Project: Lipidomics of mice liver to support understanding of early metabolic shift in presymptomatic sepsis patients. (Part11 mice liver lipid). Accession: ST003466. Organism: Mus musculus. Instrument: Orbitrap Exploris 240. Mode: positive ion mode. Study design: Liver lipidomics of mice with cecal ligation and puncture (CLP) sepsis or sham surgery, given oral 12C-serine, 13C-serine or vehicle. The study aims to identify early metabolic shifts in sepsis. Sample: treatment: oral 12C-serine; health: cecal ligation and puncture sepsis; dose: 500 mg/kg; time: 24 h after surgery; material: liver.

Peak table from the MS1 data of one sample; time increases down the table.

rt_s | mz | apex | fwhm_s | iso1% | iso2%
817 | 810.701 | 2.0e5 | 5 | - | -
817 | 710.394 | 2.0e5 | 14 | - | -
817 | 748.546 | 1.8e5 | 7 | - | -
817 | 614.409 | 1.8e5 | 18 | - | -
817 | 236.168 | 1.6e5 | 18 | - | -
817 | 222.112 | 1.6e5 | 8 | - | -
817 | 425.364 | 1.5e5 | 15 | - | -
818 | 877.640 | 9.2e5 | 5 | 65 | -
818 | 790.631 | 8.9e5 | 4 | 41 | -
818 | 1378.158 | 7.9e5 | 3 | 92 | -
818 | 1404.172 | 7.8e5 | 2 | - | -
818 | 871.622 | 4.5e5 | 4 | 68 | -
818 | 338.342 | 3.5e5 | 26 | - | -
818 | 925.619 | 3.1e5 | 3 | - | -
818 | 983.716 | 2.3e5 | 10 | - | -
818 | 940.614 | 2.2e5 | 5 | - | -
818 | 701.526 | 2.2e5 | 7 | - | -
818 | 611.185 | 1.7e5 | 8 | - | -
818 | 693.566 | 8.5e5 | 3 | 44 | -
818 | 814.283 | 6.8e5 | 4 | 82 | 58
818 | 964.781 | 3.8e5 | 18 | - | -
818 | 838.630 | 3.4e5 | 5 | - | -
818 | 719.559 | 3.3e5 | 6 | - | -
818 | 867.609 | 2.6e5 | 3 | - | -
818 | 945.625 | 2.6e5 | 3 | - | -
819 | 614.572 | 8.4e5 | 3 | - | -
819 | 371.240 | 6.3e5 | 12 | 31 | -
819 | 660.488 | 3.0e5 | 3 | - | -
819 | 653.467 | 3.0e5 | 3 | - | -
819 | 751.561 | 2.8e5 | 34 | - | -
819 | 1253.945 | 2.2e5 | 3 | - | -
819 | 569.514 | 1.9e5 | 3 | - | -
820 | 628.588 | 6.0e5 | 3 | 63 | -
820 | 659.483 | 4.1e5 | 3 | - | -
820 | 682.486 | 2.1e5 | 39 | - | -
820 | 676.473 | 1.5e5 | 5 | - | -
820 | 992.739 | 1.5e5 | 20 | - | -
820 | 742.633 | 2.9e5 | 3 | 44 | -
820 | 651.532 | 2.3e5 | 3 | - | -
820 | 646.577 | 1.9e5 | 8 | - | -
822 | 714.602 | 2.2e5 | 7 | - | -
822 | 992.811 | 2.1e5 | 9 | 70 | -
822 | 941.703 | 1.6e5 | 20 | - | -
822 | 740.554 | 1.4e5 | 36 | - | -
822 | 304.896 | 1.4e5 | 6 | - | -
822 | 668.618 | 1.0e6 | 4 | 44 | -
822 | 595.530 | 7.6e5 | 5 | 49 | -
822 | 313.274 | 6.5e5 | 6 | 22 | -
822 | 747.469 | 2.8e5 | 4 | - | -
822 | 675.471 | 2.8e5 | 3 | - | -
822 | 537.536 | 2.2e5 | 38 | - | -
822 | 1228.007 | 2.0e5 | 3 | 94 | -
822 | 1279.956 | 1.8e5 | 4 | 72 | -
822 | 815.457 | 1.7e5 | 3 | - | -
822 | 1020.842 | 1.5e5 | 8 | 75 | -
823 | 1262.050 | 8.0e5 | 3 | 89 | -
823 | 679.481 | 4.6e5 | 4 | - | -
823 | 686.551 | 2.4e5 | 4 | 44 | -
823 | 566.570 | 1.7e5 | 11 | - | -
823 | 549.415 | 1.2e5 | 18 | - | -
824 | 674.608 | 4.4e5 | 5 | 65 | -
824 | 718.634 | 4.2e5 | 4 | 54 | -
824 | 704.583 | 2.8e5 | 3 | 33 | -
824 | 541.462 | 2.7e5 | 7 | - | -
824 | 892.679 | 2.4e5 | 5 | - | -
824 | 702.489 | 2.0e5 | 6 | - | -
824 | 760.645 | 2.0e5 | 3 | - | -
824 | 613.462 | 1.9e5 | 4 | - | -
824 | 341.305 | 1.8e5 | 3 | - | -
824 | 811.603 | 1.4e5 | 11 | - | -
824 | 267.211 | 1.3e5 | 5 | - | -
824 | 784.578 | 1.2e5 | 13 | - | -
824 | 1238.049 | 1.0e6 | 4 | 92 | 35
824 | 922.290 | 4.2e5 | 3 | 92 | -
824 | 729.500 | 2.2e5 | 5 | - | -
824 | 639.476 | 1.3e5 | 4 | - | -
824 | 732.546 | 1.2e5 | 18 | - | -
824 | 733.550 | 1.2e5 | 5 | - | -
825 | 523.451 | 5.3e5 | 6 | 45 | -
825 | 623.501 | 4.8e5 | 6 | 46 | -
825 | 1288.066 | 3.4e5 | 3 | 111 | -
825 | 866.662 | 3.3e5 | 4 | 54 | -
825 | 610.184 | 2.7e5 | 49 | - | -
825 | 685.204 | 2.4e5 | 57 | - | -
825 | 653.572 | 2.1e5 | 4 | - | -
825 | 720.535 | 1.3e5 | 3 | - | -
825 | 693.567 | 1.3e6 | 4 | 46 | 14
825 | 603.534 | 1.1e6 | 4 | 45 | 9
825 | 339.289 | 9.2e5 | 6 | 19 | -
825 | 688.613 | 5.5e5 | 3 | 33 | -
825 | 705.497 | 4.7e5 | 3 | 68 | 29
825 | 701.486 | 2.6e5 | 4 | - | -
825 | 773.485 | 2.2e5 | 4 | - | -
825 | 1305.972 | 1.7e5 | 5 | 101 | -
825 | 716.641 | 1.7e5 | 3 | - | -
825 | 350.892 | 1.6e5 | 67 | - | -
825 | 841.472 | 1.3e5 | 3 | - | -
825 | 769.596 | 1.2e5 | 5 | - | -
825 | 701.858 | 1.1e5 | 5 | - | -
826 | 694.635 | 7.2e5 | 5 | 50 | 22
826 | 621.546 | 6.0e5 | 5 | 50 | -
826 | 711.515 | 5.2e5 | 4 | 58 | -
826 | 665.460 | 3.9e5 | 38 | - | -
826 | 925.270 | 3.1e5 | 3 | 79 | 51
826 | 684.203 | 3.0e5 | 61 | - | -
826 | 728.497 | 2.6e5 | 11 | - | -
826 | 730.537 | 1.9e5 | 8 | - | -
826 | 764.640 | 1.8e5 | 6 | 50 | -
826 | 520.485 | 1.7e5 | 22 | - | -
826 | 335.279 | 1.3e5 | 51 | - | -
826 | 698.593 | 1.3e5 | 13 | - | -
826 | 691.508 | 1.3e5 | 7 | - | -
827 | 354.285 | 1.4e5 | 33 | - | -
827 | 746.326 | 3.1e5 | 4 | 40 | -
827 | 1263.113 | 2.6e5 | 5 | 41 | -
827 | 1237.098 | 1.3e5 | 4 | - | -
828 | 679.673 | 4.3e5 | 4 | 55 | 14
828 | 774.602 | 3.3e5 | 4 | 48 | -
828 | 665.655 | 1.3e5 | 9 | - | -
829 | 658.553 | 9.5e5 | 4 | 38 | -
829 | 632.538 | 4.5e5 | 4 | 46 | 18
829 | 868.681 | 2.7e5 | 5 | 55 | -
829 | 653.657 | 2.3e5 | 3 | 39 | -
829 | 715.674 | 1.5e5 | 3 | - | -
829 | 782.082 | 1.5e5 | 15 | - | -
829 | 639.638 | 2.5e5 | 3 | - | -
829 | 778.582 | 1.7e5 | 13 | - | -
829 | 678.651 | 1.6e5 | 3 | - | -
829 | 796.580 | 1.6e5 | 14 | - | -
829 | 1236.171 | 1.4e5 | 7 | - | -
830 | 842.663 | 4.0e5 | 5 | 63 | -
830 | 566.549 | 2.4e5 | 3 | - | -
830 | 848.637 | 2.1e5 | 3 | - | -
830 | 837.682 | 2.1e5 | 4 | - | -
830 | 628.552 | 1.9e5 | 15 | - | -
830 | 1238.179 | 1.5e5 | 7 | - | -
830 | 1233.274 | 1.2e5 | 3 | 80 | -
831 | 955.758 | 2.3e5 | 5 | 64 | -
831 | 756.635 | 2.2e5 | 9 | 52 | -
831 | 1294.238 | 1.6e5 | 5 | - | -
831 | 686.203 | 1.6e5 | 42 | - | -
831 | 792.669 | 1.6e5 | 3 | 69 | -
831 | 720.649 | 1.4e5 | 4 | 53 | -
831 | 1006.866 | 1.2e5 | 5 | - | -
831 | 692.619 | 6.4e5 | 4 | 38 | -
831 | 789.683 | 5.3e5 | 5 | 44 | 15
831 | 706.635 | 5.1e5 | 3 | 46 | -
831 | 950.802 | 3.4e5 | 5 | 57 | 19
831 | 922.771 | 2.1e5 | 9 | 61 | -
831 | 766.655 | 2.0e5 | 3 | - | -
831 | 822.624 | 1.8e5 | 4 | 48 | -
831 | 978.833 | 1.8e5 | 6 | 66 | -
831 | 629.553 | 1.4e5 | 7 | - | -
832 | 927.728 | 1.7e5 | 6 | 70 | -
833 | 1026.193 | 2.5e5 | 3 | 90 | 90
833 | 698.255 | 6.9e5 | 6 | 56 | 51
833 | 705.688 | 3.9e5 | 5 | 54 | -
833 | 704.667 | 1.3e5 | 3 | - | -
834 | 684.570 | 8.6e5 | 5 | 50 | -
834 | 282.905 | 1.9e5 | 30 | - | -
834 | 691.673 | 1.4e5 | 3 | - | -
834 | 824.616 | 1.2e5 | 4 | - | -
835 | 693.687 | 8.5e5 | 4 | - | -
835 | 602.588 | 5.5e5 | 4 | 57 | -
835 | 827.700 | 3.8e5 | 5 | 46 | -
835 | 1276.408 | 6.7e5 | 3 | 117 | -
835 | 1248.373 | 3.4e5 | 3 | 117 | -
835 | 1261.372 | 2.8e5 | 3 | 118 | -
835 | 659.556 | 1.4e5 | 3 | - | -
835 | 748.544 | 1.4e5 | 7 | - | -
835 | 869.146 | 1.3e5 | 5 | - | -
836 | 685.436 | 9.8e5 | 29 | 54 | -
836 | 891.654 | 2.7e5 | 4 | 45 | -
836 | 587.366 | 1.3e5 | 11 | - | -
837 | 823.666 | 1.1e6 | 5 | 54 | 14
837 | 715.675 | 4.7e5 | 3 | 46 | -
837 | 839.627 | 1.2e5 | 25 | - | -
837 | 885.637 | 1.2e5 | 6 | - | -
837 | 711.525 | 1.2e5 | 5 | - | -
837 | 953.628 | 1.2e5 | 5 | - | -
838 | 1040.335 | 9.8e5 | 3 | 98 | 103
838 | 564.644 | 7.9e5 | 4 | 40 | -
838 | 522.443 | 5.3e5 | 5 | 38 | -
838 | 605.511 | 1.6e5 | 4 | - | -
838 | 687.444 | 1.4e5 | 36 | - | -
838 | 833.606 | 1.2e5 | 4 | 84 | -
838 | 833.710 | 1.2e5 | 5 | - | -
839 | 220.935 | 2.1e5 | 145 | - | -
839 | 664.588 | 3.4e5 | 5 | - | -
841 | 631.528 | 1.5e5 | 5 | - | -
841 | 626.572 | 1.1e5 | 3 | - | -
841 | 1176.210 | 3.8e5 | 4 | 92 | 108
841 | 1140.733 | 2.6e5 | 4 | 76 | 35
841 | 1234.272 | 1.8e5 | 3 | 68 | 53
841 | 1067.645 | 1.5e5 | 3 | 84 | 37
841 | 668.621 | 1.4e5 | 7 | - | -
841 | 1232.273 | 1.4e5 | 5 | 97 | -
842 | 622.614 | 9.2e5 | 4 | 47 | -
842 | 644.596 | 6.6e5 | 4 | 37 | -
842 | 666.687 | 5.2e5 | 6 | 46 | 16
842 | 596.598 | 5.1e5 | 4 | 41 | -
842 | 618.580 | 3.2e5 | 4 | 42 | -
842 | 695.702 | 2.0e5 | 4 | 50 | -
842 | 669.688 | 1.2e5 | 3 | - | -
843 | 593.598 | 5.3e5 | 5 | 45 | -
843 | 615.581 | 1.5e5 | 5 | 54 | -
843 | 652.672 | 1.1e5 | 5 | - | -
843 | 657.544 | 1.5e5 | 4 | - | -
843 | 652.588 | 1.3e5 | 5 | - | -
843 | 418.880 | 1.1e5 | 33 | - | -
845 | 587.423 | 2.4e5 | 4 | 31 | -
845 | 548.460 | 5.9e5 | 5 | 46 | -
845 | 860.734 | 1.6e5 | 3 | - | -
845 | 666.641 | 1.3e5 | 6 | 36 | -
846 | 707.703 | 6.6e5 | 4 | 51 | 13
846 | 616.604 | 4.8e5 | 3 | 44 | -
846 | 672.569 | 2.3e5 | 4 | 40 | -
846 | 693.688 | 1.2e5 | 3 | - | -
846 | 852.685 | 1.1e5 | 4 | - | -
847 | 648.629 | 4.0e5 | 4 | 35 | -
847 | 1117.244 | 2.9e5 | 4 | 106 | 64
847 | 1116.243 | 2.5e5 | 4 | - | -
847 | 670.611 | 2.2e5 | 4 | 39 | -
847 | 740.640 | 1.4e5 | 13 | 55 | -
847 | 630.580 | 7.6e5 | 4 | 41 | -
847 | 608.598 | 7.2e5 | 4 | 41 | -
847 | 681.687 | 2.8e5 | 4 | 42 | -
847 | 590.587 | 2.7e5 | 4 | 51 | -
847 | 996.310 | 2.5e5 | 3 | 84 | 77
849 | 701.409 | 4.8e5 | 26 | - | -
849 | 820.663 | 4.3e5 | 4 | 56 | -
849 | 798.681 | 3.9e5 | 5 | 53 | 17
849 | 685.538 | 2.5e5 | 3 | 43 | -
849 | 736.645 | 2.0e5 | 3 | - | -
849 | 1232.271 | 1.4e5 | 3 | 87 | 106
849 | 690.603 | 1.2e5 | 3 | - | -
849 | 680.582 | 4.6e5 | 4 | 42 | -
849 | 1177.211 | 2.5e5 | 3 | 96 | 63
849 | 1176.209 | 2.0e5 | 3 | - | -
850 | 832.240 | 1.1e6 | 4 | 83 | 72
850 | 888.303 | 1.4e5 | 3 | 73 | 70
851 | 967.226 | 1.7e5 | 3 | 64 | -
851 | 966.224 | 1.7e5 | 3 | - | -
851 | 1067.645 | 3.1e5 | 3 | 78 | 26
851 | 706.598 | 2.5e5 | 5 | 57 | -
851 | 1126.718 | 1.2e5 | 3 | - | -
851 | 727.527 | 1.2e5 | 3 | - | -
851 | 766.655 | 1.1e5 | 6 | - | -
851 | 844.678 | 1.1e5 | 7 | - | -
852 | 1350.426 | 4.6e5 | 4 | 130 | -
852 | 1140.733 | 3.8e5 | 4 | 71 | 33
852 | 721.596 | 2.6e5 | 4 | - | -
852 | 657.599 | 2.6e5 | 3 | - | -
852 | 744.592 | 2.6e5 | 4 | - | -
852 | 707.703 | 2.3e5 | 4 | - | -
852 | 765.524 | 1.8e5 | 3 | - | -
852 | 762.660 | 1.1e5 | 4 | - | -
853 | 905.669 | 4.3e5 | 5 | 52 | -
853 | 1336.395 | 3.3e5 | 4 | 113 | 80
853 | 1322.391 | 3.0e5 | 3 | 85 | 100
853 | 635.616 | 2.5e5 | 5 | - | -
853 | 899.651 | 2.1e5 | 5 | 60 | -
853 | 1335.390 | 2.1e5 | 3 | - | -
853 | 895.640 | 1.5e5 | 6 | 87 | -
853 | 967.641 | 1.4e5 | 4 | - | -
853 | 922.661 | 1.7e5 | 6 | - | -
853 | 973.657 | 1.5e5 | 7 | - | -
853 | 626.235 | 1.4e5 | 46 | - | -
853 | 853.656 | 1.4e5 | 4 | - | -
853 | 1035.623 | 1.3e5 | 3 | - | -
853 | 732.615 | 1.3e5 | 4 | - | -
854 | 721.204 | 1.7e5 | 5 | - | -
854 | 926.743 | 1.7e5 | 6 | - | -
854 | 521.328 | 1.7e5 | 9 | - | -
855 | 269.226 | 2.8e5 | 6 | - | -
855 | 710.394 | 1.8e5 | 8 | - | -
855 | 643.484 | 1.5e5 | 9 | - | -
855 | 931.698 | 1.5e5 | 7 | - | -
855 | 1281.973 | 1.2e5 | 3 | - | -
855 | 687.514 | 1.0e6 | 4 | 45 | 12
855 | 670.635 | 6.5e5 | 4 | 60 | -
855 | 597.545 | 5.3e5 | 4 | 48 | -
855 | 1232.040 | 4.7e5 | 3 | 74 | 43
855 | 681.495 | 4.5e5 | 3 | 54 | -
855 | 341.305 | 4.2e5 | 4 | 21 | -
855 | 313.274 | 4.0e5 | 4 | - | -
855 | 677.486 | 3.1e5 | 5 | 52 | -
855 | 755.501 | 2.3e5 | 4 | - | -
855 | 817.471 | 2.0e5 | 4 | 43 | -
855 | 778.585 | 1.7e5 | 9 | - | -
855 | 978.833 | 1.7e5 | 7 | 43 | -
855 | 790.586 | 1.4e5 | 7 | - | -
855 | 203.081 | 1.3e5 | 7 | - | -
855 | 227.175 | 1.2e5 | 47 | - | -
856 | 749.485 | 3.3e5 | 4 | 44 | -
856 | 950.801 | 2.8e5 | 12 | 62 | -
856 | 750.408 | 2.1e5 | 4 | 50 | 69
856 | 704.505 | 1.9e5 | 3 | 44 | -
856 | 639.660 | 1.7e5 | 37 | - | -
856 | 761.464 | 1.7e5 | 5 | - | -
856 | 720.537 | 1.4e5 | 13 | - | -
856 | 782.573 | 1.2e5 | 15 | - | -
856 | 1006.864 | 1.2e5 | 15 | - | -
856 | 739.478 | 1.2e5 | 3 | - | -
856 | 682.635 | 1.1e5 | 4 | - | -
857 | 1242.080 | 2.5e5 | 3 | 68 | -
857 | 1058.275 | 1.2e5 | 5 | - | -
857 | 640.588 | 7.0e5 | 5 | 48 | -
857 | 721.596 | 6.5e5 | 4 | 46 | 11
857 | 955.759 | 1.5e5 | 13 | 59 | -
858 | 645.543 | 9.1e5 | 5 | 44 | 10
858 | 671.559 | 7.3e5 | 4 | 44 | -
858 | 1114.355 | 7.0e5 | 3 | 105 | -
858 | 666.604 | 6.9e5 | 5 | 46 | 22
858 | 661.518 | 4.0e5 | 3 | 35 | -
858 | 716.640 | 2.0e5 | 6 | 59 | -
858 | 897.660 | 1.3e5 | 16 | - | -
859 | 687.536 | 3.2e5 | 3 | 44 | -
859 | 694.635 | 1.2e5 | 3 | - | -
860 | 800.655 | 1.2e6 | 4 | 60 | 20
860 | 765.522 | 1.1e6 | 3 | 53 | 21
860 | 772.624 | 1.1e6 | 4 | 58 | 14
860 | 786.640 | 7.7e5 | 4 | 56 | -
860 | 727.567 | 6.7e5 | 4 | 54 | 23
860 | 785.620 | 1.8e5 | 4 | - | -
860 | 774.357 | 5.1e5 | 4 | 47 | -
861 | 784.666 | 1.5e5 | 8 | 63 | -
862 | 693.689 | 5.7e5 | 4 | 43 | -
862 | 870.694 | 3.4e5 | 5 | 54 | -
862 | 735.734 | 2.8e5 | 4 | 43 | -
862 | 902.744 | 2.7e5 | 7 | 61 | -
862 | 732.582 | 2.0e5 | 4 | 32 | -
862 | 692.666 | 2.0e5 | 3 | - | -
862 | 914.678 | 1.5e5 | 4 | - | -
862 | 1318.232 | 9.2e5 | 3 | 109 | 49
862 | 706.682 | 5.9e5 | 4 | - | -
862 | 772.274 | 3.7e5 | 4 | 53 | 55
862 | 749.749 | 3.2e5 | 4 | 50 | -
862 | 738.598 | 2.7e5 | 4 | 57 | -
862 | 907.700 | 2.4e5 | 7 | 61 | -
862 | 740.221 | 1.3e5 | 20 | - | -
862 | 730.534 | 1.3e5 | 6 | - | -
863 | 1292.217 | 6.6e5 | 3 | 81 | -
863 | 924.676 | 1.9e5 | 5 | - | -
863 | 923.674 | 1.6e5 | 7 | - | -
863 | 780.569 | 1.5e5 | 6 | - | -
863 | 743.546 | 1.3e5 | 4 | - | -
863 | 955.703 | 1.2e5 | 7 | - | -
863 | 806.588 | 1.1e5 | 7 | - | -
863 | 774.563 | 1.1e5 | 27 | - | -
864 | 660.569 | 1.1e6 | 4 | 47 | 15
864 | 834.679 | 9.0e5 | 4 | 58 | 18
864 | 812.697 | 8.0e5 | 4 | 55 | 23
864 | 681.689 | 5.2e5 | 4 | 51 | -
864 | 829.716 | 3.4e5 | 9 | 43 | -
864 | 680.666 | 2.6e5 | 4 | - | -
864 | 692.619 | 1.4e5 | 3 | - | -
864 | 958.807 | 1.4e5 | 8 | 89 | -
864 | 745.548 | 1.1e5 | 4 | - | -
864 | 667.669 | 1.6e5 | 3 | - | -
864 | 697.574 | 1.4e5 | 5 | - | -
864 | 684.613 | 1.3e5 | 8 | - | -
865 | 930.773 | 1.2e5 | 10 | 58 | -
866 | 949.689 | 1.8e5 | 7 | 58 | -
866 | 933.716 | 2.7e5 | 7 | 53 | 25
866 | 928.762 | 2.5e5 | 7 | 71 | -
866 | 984.822 | 1.2e5 | 7 | 83 | -
866 | 862.749 | 1.2e5 | 5 | 56 | -
867 | 1425.446 | 5.9e5 | 3 | 103 | 85
867 | 1424.445 | 3.9e5 | 4 | - | -
867 | 1410.412 | 1.9e5 | 4 | 103 | 98
867 | 1071.330 | 1.8e5 | 3 | 82 | 48
867 | 1396.405 | 1.6e5 | 3 | 109 | -
867 | 1070.328 | 1.3e5 | 3 | - | -
867 | 1409.409 | 1.2e5 | 3 | - | -
871 | 569.434 | 3.2e5 | 10 | 32 | -
872 | 592.676 | 9.8e5 | 4 | 48 | 11
873 | 672.627 | 8.8e5 | 4 | 47 | 11
873 | 906.259 | 4.1e5 | 4 | 86 | 83
873 | 723.734 | 3.7e5 | 4 | 56 | -
873 | 656.582 | 2.8e5 | 8 | 49 | -
873 | 523.451 | 1.4e5 | 5 | - | -
874 | 650.645 | 1.3e6 | 4 | 45 | 9
874 | 1071.908 | 4.3e5 | 3 | 71 | 29
874 | 563.422 | 3.5e5 | 5 | 41 | -
874 | 227.180 | 3.2e5 | 4 | - | -
874 | 547.448 | 2.1e5 | 3 | 29 | -
874 | 661.538 | 1.8e5 | 17 | - | -
874 | 712.644 | 1.8e5 | 8 | 54 | -
874 | 214.172 | 1.2e5 | 3 | - | -
874 | 213.164 | 1.1e6 | 4 | 13 | -
874 | 201.164 | 6.0e5 | 4 | 16 | -
874 | 682.598 | 2.3e5 | 4 | 57 | -
874 | 734.629 | 2.0e5 | 6 | 63 | -
874 | 697.717 | 1.5e5 | 3 | 54 | -
874 | 738.661 | 1.4e5 | 3 | - | -
874 | 790.693 | 1.3e5 | 6 | - | -
874 | 591.496 | 1.3e5 | 8 | - | -
874 | 914.779 | 1.2e5 | 4 | 66 | -
874 | 817.609 | 1.1e5 | 21 | - | -
